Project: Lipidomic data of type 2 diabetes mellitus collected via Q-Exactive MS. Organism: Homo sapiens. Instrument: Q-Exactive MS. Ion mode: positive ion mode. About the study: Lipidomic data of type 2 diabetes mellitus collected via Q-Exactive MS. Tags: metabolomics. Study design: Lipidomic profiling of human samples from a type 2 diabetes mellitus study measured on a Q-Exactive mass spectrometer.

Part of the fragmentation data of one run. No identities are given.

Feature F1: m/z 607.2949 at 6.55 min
M/Z	Rel. Int.
217.018	100.00
413.266	48.93
89.060	11.68
133.086	5.76
116.968	3.67
218.022	3.56
325.365	3.39
412.667	3.27
195.037	3.24
362.368	2.93
412.345	2.85
59.061	2.73
166.862	2.40

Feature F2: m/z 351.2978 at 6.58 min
M/Z	Rel. Int.
83.022	100.00
324.150	76.03
351.297	64.84
268.299	18.87
281.132	16.10
123.024	15.65
291.266	15.39
191.098	10.72
179.098	10.19
92.021	9.94
105.070	9.75
109.045	9.44
212.087	8.73
138.071	8.00
150.071	7.80
171.120	7.79
253.113	7.79
162.071	7.76
133.104	4.15
83.061	3.81
310.311	3.76
148.055	3.71
266.109	3.57
311.306	3.47
280.124	3.43
70.053	3.41
265.113	3.39
69.071	3.24
58.066	3.14
175.123	2.97
118.065	2.91
217.077	2.89
83.086	2.76
108.081	2.60
120.080	2.35
256.754	2.11

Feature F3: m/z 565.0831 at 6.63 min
M/Z	Rel. Int.
195.036	100.00
116.968	61.87
371.054	58.64
329.007	10.06
89.060	7.49
268.950	6.65
310.996	5.15
118.984	4.11
133.086	3.51
184.855	2.86
134.979	2.63
372.057	2.62
159.015	2.46
192.897	2.14
196.040	2.07
353.043	2.04

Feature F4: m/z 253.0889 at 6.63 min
M/Z	Rel. Int.
59.061	100.00
116.968	49.78
195.036	40.16
108.927	39.31
168.984	22.00
132.963	11.19
126.937	5.95
150.956	4.51
193.003	3.48
92.020	2.17

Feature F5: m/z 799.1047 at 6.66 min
M/Z	Rel. Int.
217.018	100.00
184.073	77.34
411.047	27.39
86.097	16.09
780.547	5.78
125.000	5.64

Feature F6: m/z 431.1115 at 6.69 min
M/Z	Rel. Int.
116.968	100.00
195.036	89.75
237.082	78.17
134.979	11.71
60.081	10.75
413.339	9.36
268.299	8.97
92.020	6.09
59.061	4.82
69.071	4.42
109.101	3.78
238.086	3.53
174.149	3.32
85.065	3.18
95.086	2.81
58.066	2.76
152.989	2.49
69.034	2.43
107.086	2.42
147.048	2.40
105.069	2.28

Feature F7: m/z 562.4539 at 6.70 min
M/Z	Rel. Int.
237.083	100.00
116.968	99.85
195.036	96.09
326.377	31.30
59.061	8.15
134.978	6.43
92.023	5.18
109.101	4.76
288.965	4.55
152.989	4.49
259.246	4.45
533.949	4.37
339.252	4.23
196.041	4.09
154.874	4.04
54.016	3.72
79.055	3.61
69.070	3.19

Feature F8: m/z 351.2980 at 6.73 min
M/Z	Rel. Int.
83.022	100.00
351.298	57.91
291.265	20.76
324.150	16.47
268.299	5.48
62.982	4.06
310.310	3.39
281.133	2.74
123.024	2.71
171.120	2.41
191.097	2.31
83.086	2.30
212.087	2.15

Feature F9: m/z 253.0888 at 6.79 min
M/Z	Rel. Int.
59.061	100.00
195.036	43.43
116.968	40.41
108.927	5.69
168.984	4.62

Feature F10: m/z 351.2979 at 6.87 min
M/Z	Rel. Int.
83.022	100.00
351.298	68.26
291.266	20.35
324.150	11.04
268.299	6.38
62.982	4.06

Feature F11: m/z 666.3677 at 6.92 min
M/Z	Rel. Int.
621.310	100.00
223.052	28.39
666.368	23.74
509.186	17.49
622.314	16.27
279.114	13.44
57.071	12.74
433.153	12.62
147.117	11.93
453.122	8.13
271.205	7.25
565.248	6.46
335.177	5.72
215.143	5.68
244.997	5.17
83.050	4.86
159.080	3.85
69.036	3.56
241.063	3.05
321.029	2.98
377.092	2.93
397.061	2.92
205.043	2.78
92.023	2.71
297.124	2.22
91.055	2.12
175.016	2.03

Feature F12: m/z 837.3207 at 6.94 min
M/Z	Rel. Int.
217.018	100.00
643.292	56.84
644.295	10.52
156.138	4.67
98.097	4.33
218.021	3.01
198.185	2.42
184.073	2.10

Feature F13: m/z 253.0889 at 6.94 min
M/Z	Rel. Int.
59.061	100.00
116.968	41.04
195.036	38.50
108.927	4.49
168.983	2.59

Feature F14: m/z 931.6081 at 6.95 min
M/Z	Rel. Int.
621.310	100.00
268.299	58.40
223.051	32.81
509.185	19.80
622.312	14.65
279.114	14.05
311.305	12.18
453.122	10.78
147.117	9.75
433.153	9.61
565.247	9.37
271.205	7.89
215.143	5.91
241.062	5.48
244.997	5.30
159.081	4.67
335.177	4.64
83.050	4.57
69.035	4.39
69.071	3.76
269.303	3.49
397.061	3.26
321.029	2.57
297.125	2.45
213.164	2.26
83.086	2.18
147.021	2.15
97.102	2.12
377.091	2.10

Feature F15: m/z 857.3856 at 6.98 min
M/Z	Rel. Int.
195.036	100.00
116.968	99.90
237.083	93.16
184.073	15.11
134.978	9.53
236.168	7.20
152.989	3.64
104.071	3.59
86.097	3.55
238.086	3.31

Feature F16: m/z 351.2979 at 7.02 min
M/Z	Rel. Int.
83.022	100.00
351.298	68.95
291.265	19.98
268.299	7.26
324.152	6.87
92.021	3.27

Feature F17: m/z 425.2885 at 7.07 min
M/Z	Rel. Int.
159.028	100.00
425.287	13.40
365.315	11.36
72.081	3.92
118.086	3.74

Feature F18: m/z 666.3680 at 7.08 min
M/Z	Rel. Int.
621.310	100.00
223.052	29.27
666.368	19.69
509.185	17.64
622.312	15.31
57.071	13.66
147.117	12.61
279.115	11.94
433.154	10.71
453.122	9.62
565.249	6.43
271.205	6.29
244.998	5.86
215.143	5.04
69.035	4.75
241.061	4.58
83.050	4.39
92.021	4.00
335.177	3.64
159.081	3.21
377.090	2.83
397.059	2.75
321.028	2.59
147.020	2.51
510.188	2.22

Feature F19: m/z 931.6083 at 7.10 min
M/Z	Rel. Int.
621.310	100.00
268.299	56.40
223.051	28.59
509.186	17.29
622.315	14.06
279.115	12.51
453.123	11.09
311.306	11.00
433.153	9.63
271.205	8.51
147.117	7.28
565.248	6.92
397.059	4.95
335.176	4.90
215.143	4.55
69.035	3.99
92.022	3.24
241.062	2.85
159.081	2.70
83.050	2.36
69.032	2.25
269.304	2.12

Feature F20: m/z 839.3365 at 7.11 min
M/Z	Rel. Int.
645.308	100.00
217.018	42.14
646.310	14.79
184.073	7.51
165.031	6.49
353.186	5.77
644.295	2.77

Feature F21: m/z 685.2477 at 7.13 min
M/Z	Rel. Int.
685.247	100.00
645.307	52.93
317.036	16.58
333.067	14.75
643.291	14.14
351.078	12.70
165.031	8.62
117.010	8.34
83.050	8.03
399.077	7.67
625.333	6.87
644.296	6.71
315.057	3.41
369.067	2.85
403.111	2.74
271.075	2.73
92.023	2.60
299.026	2.37
418.160	2.31
295.016	2.08
59.061	2.04
159.020	2.04
195.037	1.95
57.071	1.92
626.335	1.92
419.164	1.86
116.968	1.75
92.018	1.72
147.116	1.62
226.284	1.52
206.054	1.38
84.052	1.29

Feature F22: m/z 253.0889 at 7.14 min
M/Z	Rel. Int.
59.061	100.00
116.968	55.62
195.036	45.24
108.927	42.58
168.984	28.00
132.963	11.90
126.937	7.47
150.955	4.52
92.024	3.27
92.018	2.29
150.974	2.26
193.002	2.25

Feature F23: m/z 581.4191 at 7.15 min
M/Z	Rel. Int.
564.392	100.00
326.163	32.86
242.105	13.51
565.396	13.42
243.089	10.53
60.082	7.23
57.071	6.76
59.061	5.20
92.022	3.37
252.089	3.34
159.032	3.31
327.166	2.60
546.381	2.08

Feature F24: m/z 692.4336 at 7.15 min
M/Z	Rel. Int.
218.129	100.00
498.405	66.31
56.050	40.62
499.408	10.21
97.077	8.20
187.086	7.14
195.036	6.88
125.071	5.84
116.968	5.37
159.091	4.96
219.132	4.35
92.020	4.09
58.066	2.66

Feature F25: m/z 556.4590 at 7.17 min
M/Z	Rel. Int.
218.129	100.00
498.405	62.94
56.050	42.58
59.061	13.42
499.408	10.99
97.076	9.83
187.086	8.48
219.132	6.15
125.071	5.44
159.092	4.12
99.092	2.96
60.081	2.78

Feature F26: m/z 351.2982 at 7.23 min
M/Z	Rel. Int.
324.151	100.00
83.022	75.88
351.299	43.09
268.300	31.88
281.132	21.90
291.266	16.43
123.024	14.04
191.098	12.12
212.087	11.41
58.066	11.22
138.071	10.82
171.120	10.61
253.114	10.53
311.304	10.29
150.071	9.72
83.061	5.84
280.125	5.80
109.045	5.62
70.053	5.31
133.104	5.28
92.019	5.15
162.071	4.91
179.098	4.73
92.024	4.61
69.071	4.57
239.097	3.95
266.108	3.82
83.086	3.70
97.102	3.54
310.311	3.29
95.086	3.22
118.065	2.99
160.055	2.86
57.071	2.78
95.060	2.73
176.075	2.71

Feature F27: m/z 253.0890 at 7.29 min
M/Z	Rel. Int.
59.061	100.00
116.968	49.76
195.036	42.97
108.927	26.25
168.984	17.91
132.963	7.78
126.937	5.27
193.003	3.25
92.020	3.01

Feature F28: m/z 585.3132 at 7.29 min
M/Z	Rel. Int.
195.036	100.00
116.968	71.09
58.066	18.35
140.143	12.84
472.411	5.58
333.277	4.72
445.402	3.54
196.040	3.20
359.293	2.70
92.022	2.50
134.979	2.39

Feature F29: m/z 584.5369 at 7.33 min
M/Z	Rel. Int.
584.536	100.00
195.036	67.43
116.968	49.80
58.066	37.99
140.143	24.40
472.410	11.47
445.400	11.02
333.276	8.11
359.292	5.56
471.413	5.20
64.949	4.80
209.151	3.80
348.285	3.42
92.024	3.13
134.979	1.57
73.029	1.44

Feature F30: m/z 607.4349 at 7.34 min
M/Z	Rel. Int.
590.407	100.00
326.163	90.14
217.018	40.43
242.105	22.25
243.089	17.32
413.266	17.03
591.418	14.36
506.354	11.89
57.071	11.25
89.060	6.86
252.090	6.58
159.032	5.44
327.164	4.60
133.086	4.32
195.037	3.93
516.331	3.74
590.312	2.87
218.021	2.80
414.268	2.65
572.398	2.53

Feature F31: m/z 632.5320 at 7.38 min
M/Z	Rel. Int.
396.456	100.00
397.460	12.99
195.036	12.52
237.083	9.95
116.968	9.81
438.356	3.21
228.268	2.66
92.024	2.40

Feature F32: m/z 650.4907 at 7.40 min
M/Z	Rel. Int.
120.081	100.00
180.102	55.37
59.061	49.39
326.162	9.07
412.321	7.70
590.406	5.73
591.408	4.93
60.081	4.01

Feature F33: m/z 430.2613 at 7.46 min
M/Z	Rel. Int.
358.308	100.00
430.260	44.48
116.968	34.13
195.036	33.13
59.061	29.57
237.083	25.81
359.310	8.21
268.300	8.08
60.082	7.39
394.285	6.30
311.306	6.00
92.020	3.50
90.977	3.02
85.065	2.21
165.092	2.07

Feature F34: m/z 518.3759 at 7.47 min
M/Z	Rel. Int.
361.192	100.00
473.317	76.32
305.130	53.12
417.255	39.16
249.067	31.37
474.321	9.41
518.375	8.92
362.195	7.93
57.071	5.00
418.257	4.07
306.133	3.47

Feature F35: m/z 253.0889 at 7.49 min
M/Z	Rel. Int.
59.061	100.00
116.968	55.52
108.927	53.37
195.036	46.88
168.984	35.06
132.963	13.16
126.937	7.53
150.956	5.78
193.002	5.65
150.973	3.12
211.029	2.48
81.070	2.41

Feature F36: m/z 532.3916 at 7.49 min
M/Z	Rel. Int.
59.061	100.00
361.192	72.41
473.317	52.34
305.130	37.38
60.082	34.91
417.255	29.20
249.067	22.58
532.392	7.71
474.321	6.07
362.196	4.79
57.071	3.37
418.257	2.36
306.134	2.14

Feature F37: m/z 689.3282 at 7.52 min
M/Z	Rel. Int.
495.300	100.00
217.018	47.68
496.304	14.01
156.138	9.03
98.097	7.53
198.185	4.15
55.034	4.05

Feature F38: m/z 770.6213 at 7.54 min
M/Z	Rel. Int.
361.192	100.00
473.318	61.96
305.130	58.30
417.255	36.18
249.067	32.81
362.195	9.17
474.320	8.56
92.022	7.48
57.071	7.04
418.257	3.96

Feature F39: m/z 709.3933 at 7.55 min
M/Z	Rel. Int.
237.083	100.00
195.036	99.61
116.968	88.33
134.979	6.00
92.024	5.73
152.989	4.88
92.018	2.70
236.168	2.47
237.107	2.24

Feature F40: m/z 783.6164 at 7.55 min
M/Z	Rel. Int.
361.192	100.00
473.317	63.92
305.130	55.08
417.255	35.91
249.067	33.35
184.073	14.73
362.196	9.97
474.324	8.17
413.265	5.51
306.134	4.59
57.071	4.12
268.300	2.64
418.258	2.27
195.036	2.02
